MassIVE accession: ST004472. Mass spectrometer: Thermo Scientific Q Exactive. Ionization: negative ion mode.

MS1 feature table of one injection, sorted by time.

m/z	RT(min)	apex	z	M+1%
101.061	12.37	2.6e5	-	-
92.063	12.39	1.8e5	-	-
290.088	12.39	1.4e5	-	-
114.056	12.40	2.8e5	-	-
131.035	12.40	1.7e5	-	-
125.018	12.41	5.0e5	-	-
125.900	12.41	1.3e5	-	-
92.063	12.42	1.3e5	-	-
220.949	12.42	2.5e5	-	-
98.007	12.42	2.4e5	-	-
92.006	12.42	1.4e5	-	-
228.081	12.43	3.5e5	-	-
220.946	12.43	2.1e5	-	-
116.972	12.44	2.8e5	-	-
185.159	12.44	2.4e5	-	-
265.083	12.45	2.2e5	1	13
221.160	12.45	1.6e5	-	-
221.155	12.45	1.5e5	-	-
200.020	12.47	5.6e5	-	-
112.040	12.48	1.4e5	-	-
156.030	12.48	1.4e5	-	-
185.158	12.52	1.3e5	-	-
143.991	12.54	1.1e5	-	-
185.154	12.54	1.3e5	-	-
253.086	12.55	1.4e5	-	-
119.947	12.57	3.1e5	-	-
209.949	12.57	1.1e5	-	-
261.067	12.61	1.3e5	-	-
102.056	12.64	6.7e5	1	6
362.102	12.64	1.3e5	1	14
250.981	12.65	1.5e5	-	-
241.012	12.71	1.5e5	1	13
259.129	12.72	3.5e5	1	14
114.936	12.73	2.4e5	-	-
224.023	12.73	4.3e5	1	8
327.046	12.75	2.2e5	1	11
330.020	12.76	3.6e5	1	7
304.061	12.76	2.3e5	-	-
513.075	12.76	1.5e5	1	14
356.171	12.76	1.4e5	1	22
491.093	12.76	1.4e5	-	-
254.015	12.76	1.4e5	-	-
303.002	12.76	1.7e5	-	-
152.986	12.77	1.4e5	-	-
320.073	12.83	1.7e5	1	12
235.953	12.84	6.4e5	-	-
265.083	12.84	4.0e5	1	14
145.069	12.84	1.5e5	-	-
171.066	12.85	1.2e5	-	-
290.088	12.87	2.0e5	1	13
159.030	12.89	7.4e5	-	-
229.991	12.89	5.3e5	-	-
166.996	12.89	2.6e5	-	-
144.959	12.89	2.5e5	-	-
332.992	12.89	1.9e5	1	13
101.060	12.91	2.2e5	-	-
144.957	12.91	2.4e5	-	-
251.973	12.91	1.5e5	-	-
145.069	12.93	2.5e5	-	-
136.891	12.94	4.7e5	-	-
145.070	12.94	2.6e5	-	-
208.934	12.94	2.1e5	-	-
92.928	12.94	2.0e5	-	-
173.004	12.94	1.6e5	-	-
135.895	12.94	1.6e5	-	-
94.925	12.94	1.3e5	-	-
269.002	12.95	3.3e5	1	9
309.040	12.96	3.7e5	1	11
376.066	12.96	1.2e5	-	-
156.023	12.96	1.1e5	-	-
243.092	12.97	1.2e5	-	-
124.010	12.97	1.2e5	-	-
99.006	12.97	2.4e5	-	-
145.071	12.97	1.4e5	-	-
362.102	13.00	1.6e5	1	13
212.067	13.04	2.1e5	-	-
131.046	13.04	1.1e5	-	-
278.000	13.06	6.7e5	-	-
114.936	13.06	3.5e5	-	-
172.958	13.06	1.6e5	-	-
192.990	13.06	1.5e5	-	-
190.015	13.06	1.4e5	-	-
224.023	13.09	4.5e5	-	-
253.086	13.09	4.4e5	1	7
152.986	13.12	1.7e5	-	-
229.991	13.18	6.1e5	1	7
332.992	13.18	4.0e5	-	-
166.996	13.18	2.9e5	-	-
313.018	13.18	1.7e5	-	-
334.999	13.18	1.2e5	-	-
202.026	13.18	1.2e5	-	-
145.071	13.22	3.8e5	-	-
269.002	13.22	2.2e5	-	-
159.066	13.22	1.1e5	-	-
167.997	13.24	9.4e5	-	-
145.069	13.24	3.4e5	-	-
277.050	13.24	2.5e5	-	-
306.048	13.24	1.4e5	-	-
302.045	13.27	4.1e5	1	10
144.957	13.27	2.7e5	-	-
115.042	13.27	1.9e5	-	-
153.981	13.27	1.7e5	-	-
249.052	13.27	1.6e5	-	-
83.025	13.30	7.6e5	1	4
119.976	13.30	4.2e5	-	-
320.047	13.30	4.1e5	-	-
398.123	13.30	2.3e5	1	21
304.134	13.30	1.7e5	-	-
236.953	13.30	1.4e5	-	-
280.028	13.30	1.4e5	-	-
140.963	13.30	1.2e5	-	-
122.975	13.30	1.2e5	-	-
245.114	13.30	1.2e5	-	-
247.990	13.30	1.2e5	-	-
203.028	13.33	8.1e5	1	5
200.054	13.33	7.1e5	1	8
259.091	13.33	6.0e5	1	10
116.934	13.33	3.0e5	-	-
292.016	13.33	2.5e5	-	-
334.063	13.33	2.0e5	-	-
374.094	13.33	1.7e5	-	-
127.897	13.33	1.7e5	-	-
176.009	13.33	1.6e5	-	-
194.905	13.33	1.6e5	-	-
119.048	13.33	1.2e5	-	-
115.044	13.33	1.1e5	-	-
72.009	13.35	7.8e5	-	-
115.040	13.39	6.5e5	1	6
132.868	13.39	5.7e5	-	-
118.091	13.39	4.5e5	-	-
125.900	13.39	4.4e5	-	-
273.052	13.39	4.2e5	-	-
145.050	13.39	3.5e5	-	-
134.865	13.39	3.2e5	-	-
224.803	13.39	2.8e5	-	-
116.928	13.39	2.7e5	-	-
148.991	13.39	1.9e5	-	-
203.023	13.39	1.7e5	-	-
207.080	13.39	1.5e5	-	-
308.098	13.39	1.4e5	1	31
226.801	13.39	1.4e5	-	-
136.863	13.39	1.3e5	-	-
202.072	13.41	2.7e5	-	-
231.098	13.41	1.6e5	-	-
207.073	13.41	1.3e5	-	-
118.010	13.44	4.7e5	-	-
195.077	13.44	1.3e5	-	-
331.071	13.44	1.3e5	-	-
196.994	13.44	1.2e5	-	-
170.046	13.47	3.5e5	-	-
141.070	13.47	1.2e5	-	-
273.034	13.47	1.1e5	-	-
286.102	13.49	1.6e5	-	-
316.140	13.49	1.5e5	-	-
94.972	13.49	1.3e5	-	-
256.082	13.51	6.3e5	1	11
99.009	13.51	3.8e5	-	-
92.975	13.51	3.7e5	-	-
145.005	13.51	2.8e5	-	-
230.039	13.51	2.3e5	-	-
74.004	13.51	1.9e5	-	-
302.124	13.51	1.6e5	-	-
187.972	13.51	1.6e5	-	-
193.065	13.51	1.4e5	-	-
275.113	13.51	1.2e5	-	-
288.109	13.53	8.9e5	1	14
784.149	13.53	7.3e5	1	35
250.992	13.53	5.7e5	-	-
244.113	13.53	4.9e5	-	-
174.040	13.53	4.0e5	-	-
196.054	13.53	3.1e5	1	20
103.040	13.53	2.7e5	-	-
336.050	13.53	2.1e5	-	-
86.024	13.53	1.9e5	-	-
135.030	13.53	1.7e5	-	-
259.057	13.53	1.7e5	-	-
251.003	13.53	1.7e5	-	-
85.029	13.53	1.6e5	-	-
189.088	13.53	1.3e5	-	-
156.027	13.53	1.2e5	-	-
324.050	13.53	1.2e5	-	-
367.056	13.55	7.9e5	1	12
313.113	13.55	5.6e5	1	10
227.065	13.55	5.5e5	-	-
130.998	13.55	4.0e5	-	-
291.131	13.55	3.1e5	-	-
166.082	13.55	2.9e5	-	-
231.062	13.55	2.8e5	-	-
74.045	13.55	2.5e5	-	-
177.040	13.55	2.5e5	-	-
191.019	13.55	2.3e5	-	-
290.124	13.55	2.3e5	-	-
208.057	13.55	2.2e5	-	-
347.103	13.55	2.1e5	-	-
167.043	13.55	1.6e5	-	-
165.040	13.55	1.6e5	-	-
116.035	13.55	1.5e5	-	-
260.071	13.55	1.5e5	-	-
203.020	13.55	1.5e5	-	-
181.038	13.55	1.4e5	-	-
165.944	13.55	1.3e5	-	-
376.136	13.55	1.2e5	-	-
285.084	13.55	1.2e5	-	-
100.004	13.55	1.1e5	-	-
555.977	13.58	4.8e5	1	28
471.082	13.58	3.9e5	1	19
101.072	13.58	3.0e5	-	-
249.055	13.58	2.5e5	-	-
258.073	13.58	2.4e5	-	-
125.035	13.58	2.2e5	-	-
167.011	13.58	1.1e5	-	-
261.073	13.58	1.1e5	-	-
145.117	13.61	5.7e5	-	-
71.013	13.61	4.9e5	-	-
808.117	13.61	2.7e5	1	35
229.012	13.61	2.1e5	-	-
286.050	13.61	1.6e5	-	-
205.071	13.61	1.3e5	-	-
107.025	13.61	1.2e5	-	-
260.058	13.61	1.1e5	-	-
109.040	13.61	1.1e5	-	-
328.058	13.63	9.2e5	1	11
236.987	13.63	8.1e5	-	-
305.910	13.63	7.5e5	-	-
394.135	13.63	3.9e5	-	-
262.093	13.63	3.5e5	-	-
635.142	13.63	3.5e5	-	-
279.034	13.63	3.3e5	-	-
382.100	13.63	3.0e5	-	-
438.082	13.63	2.5e5	-	-
611.144	13.63	1.9e5	-	-
235.991	13.63	1.8e5	-	-
383.114	13.63	1.5e5	-	-
308.992	13.66	8.1e5	-	-
246.042	13.66	7.4e5	-	-
275.021	13.66	7.3e5	-	-
145.991	13.66	5.4e5	-	-
386.033	13.66	5.3e5	-	-
267.072	13.66	2.1e5	-	-
337.057	13.66	1.9e5	-	-
245.046	13.66	1.8e5	-	-
280.013	13.66	1.2e5	-	-
475.111	13.66	1.1e5	-	-
101.024	13.69	6.5e5	-	-
288.066	13.69	4.7e5	-	-
168.027	13.69	4.3e5	-	-
147.043	13.69	4.2e5	-	-
521.131	13.69	2.5e5	-	-
104.069	13.69	2.3e5	-	-
228.049	13.69	2.1e5	-	-
315.081	13.69	2.0e5	-	-
254.078	13.69	1.6e5	-	-
293.099	13.69	1.6e5	-	-
254.991	13.69	1.5e5	-	-
289.177	13.69	1.3e5	-	-
115.042	13.69	1.3e5	-	-
72.993	13.72	7.7e5	-	-
331.055	13.72	7.6e5	-	-
403.148	13.72	7.2e5	1	16
491.085	13.72	5.2e5	-	-
563.178	13.72	3.9e5	1	22
651.115	13.72	3.4e5	-	-
100.040	13.72	1.7e5	-	-
330.070	13.72	1.7e5	-	-
102.023	13.72	1.4e5	-	-
186.038	13.72	1.2e5	-	-
129.067	13.72	1.1e5	-	-
382.550	13.74	9.4e5	2	32
289.044	13.74	4.0e5	-	-
292.072	13.74	2.5e5	-	-
361.138	13.74	2.1e5	-	-
276.108	13.74	2.1e5	-	-
318.096	13.74	1.6e5	-	-
78.959	13.74	1.5e5	-	-
327.000	13.74	1.5e5	-	-
245.114	13.74	1.4e5	-	-
369.010	13.74	1.4e5	-	-
399.057	13.74	1.3e5	-	-
219.978	13.74	1.2e5	-	-
414.093	13.77	9.4e5	1	14
157.051	13.77	6.3e5	-	-
440.132	13.77	3.5e5	-	-
146.104	13.77	3.2e5	-	-
104.002	13.77	2.3e5	-	-
563.123	13.77	2.0e5	-	-
401.528	13.77	1.7e5	-	-
130.051	13.77	1.7e5	-	-
72.009	13.79	9.6e5	-	-
120.012	13.79	3.9e5	-	-
118.009	13.79	2.6e5	-	-
119.976	13.79	2.5e5	-	-
142.051	13.79	1.9e5	-	-
357.047	13.79	1.9e5	-	-
106.039	13.79	1.8e5	-	-
145.098	13.79	1.7e5	-	-
215.046	13.79	1.6e5	-	-
471.151	13.79	1.6e5	-	-
131.046	13.79	1.5e5	-	-
152.995	13.79	1.4e5	-	-
118.093	13.79	1.4e5	-	-
140.012	13.79	1.3e5	-	-
342.016	13.79	1.2e5	-	-
198.017	13.82	7.5e5	-	-
247.033	13.82	7.3e5	-	-
243.038	13.82	6.9e5	1	9
381.988	13.82	6.5e5	-	-
281.107	13.82	4.1e5	-	-
442.009	13.82	3.9e5	1	15
261.049	13.82	3.5e5	-	-
134.047	13.82	3.4e5	-	-
379.955	13.82	3.1e5	-	-
295.994	13.82	2.8e5	-	-
204.986	13.82	2.4e5	-	-
512.070	13.82	2.1e5	-	-
288.060	13.82	1.9e5	-	-
230.007	13.82	1.6e5	-	-
383.985	13.82	1.2e5	-	-
267.963	13.85	6.8e5	-	-
410.002	13.85	5.7e5	-	-
172.001	13.85	4.5e5	1	20
268.947	13.85	4.1e5	-	-
479.965	13.85	3.1e5	-	-
97.977	13.85	2.6e5	-	-
299.989	13.85	2.4e5	-	-
337.945	13.85	2.4e5	-	-
353.077	13.85	2.3e5	-	-
507.978	13.85	2.3e5	-	-
379.144	13.85	1.8e5	-	-
341.015	13.85	1.7e5	-	-
169.986	13.85	1.4e5	-	-
435.921	13.85	1.2e5	-	-
267.090	13.85	1.2e5	-	-
285.085	13.85	1.1e5	-	-
370.042	13.88	4.7e5	-	-
457.020	13.88	4.2e5	-	-
397.966	13.88	3.3e5	-	-
365.939	13.88	2.5e5	-	-
468.018	13.88	1.9e5	-	-
495.942	13.88	1.7e5	-	-
112.937	13.88	1.3e5	-	-
554.997	13.88	1.3e5	-	-
184.092	13.88	1.2e5	-	-
646.875	13.90	6.5e5	-	-
134.943	13.90	6.4e5	-	-
159.965	13.90	5.1e5	-	-
304.115	13.90	4.3e5	-	-
604.864	13.90	2.6e5	-	-
143.970	13.90	2.5e5	-	-
356.940	13.90	2.4e5	-	-
160.993	13.90	2.3e5	-	-
110.985	13.90	2.3e5	-	-
328.900	13.90	2.3e5	-	-
338.929	13.90	2.0e5	-	-
648.875	13.90	1.8e5	-	-
366.924	13.90	1.8e5	-	-
786.787	13.90	1.7e5	-	-
744.852	13.90	1.6e5	-	-
352.735	13.90	1.4e5	-	-
301.947	13.90	1.4e5	-	-
882.764	13.90	1.3e5	-	-
353.160	13.90	1.3e5	-	-
412.907	13.90	1.2e5	-	-
606.862	13.90	1.2e5	-	-
289.995	13.90	1.1e5	-	-
550.877	13.93	9.5e5	1	14
588.833	13.93	7.7e5	1	14
686.810	13.93	6.9e5	1	19
354.925	13.93	5.6e5	-	-
648.852	13.93	5.2e5	1	24
252.039	13.93	4.1e5	-	-
256.947	13.93	3.5e5	-	-
742.006	13.93	3.3e5	1	26
779.962	13.93	2.8e5	-	-
342.070	13.93	2.6e5	-	-
784.786	13.93	2.6e5	-	-
454.918	13.93	2.3e5	-	-
160.968	13.93	1.5e5	-	-
681.985	13.93	1.4e5	-	-
388.911	13.93	1.4e5	-	-
546.822	13.93	1.3e5	-	-
215.014	13.93	1.2e5	-	-
216.994	13.93	1.2e5	-	-
454.881	13.93	1.2e5	-	-
212.957	13.96	6.1e5	-	-
350.869	13.96	2.9e5	-	-
492.836	13.96	2.5e5	-	-
394.859	13.96	2.4e5	-	-
356.922	13.96	1.6e5	-	-
448.846	13.96	1.6e5	-	-
542.009	13.96	1.5e5	-	-
590.811	13.96	1.4e5	-	-
428.846	13.98	7.9e5	-	-
137.996	13.98	5.7e5	-	-
224.165	13.98	4.0e5	-	-
444.032	13.98	3.6e5	-	-
252.892	13.98	3.6e5	-	-
430.844	13.98	2.6e5	-	-
296.882	13.98	1.8e5	-	-
192.957	13.98	1.8e5	-	-
236.861	13.98	1.5e5	-	-
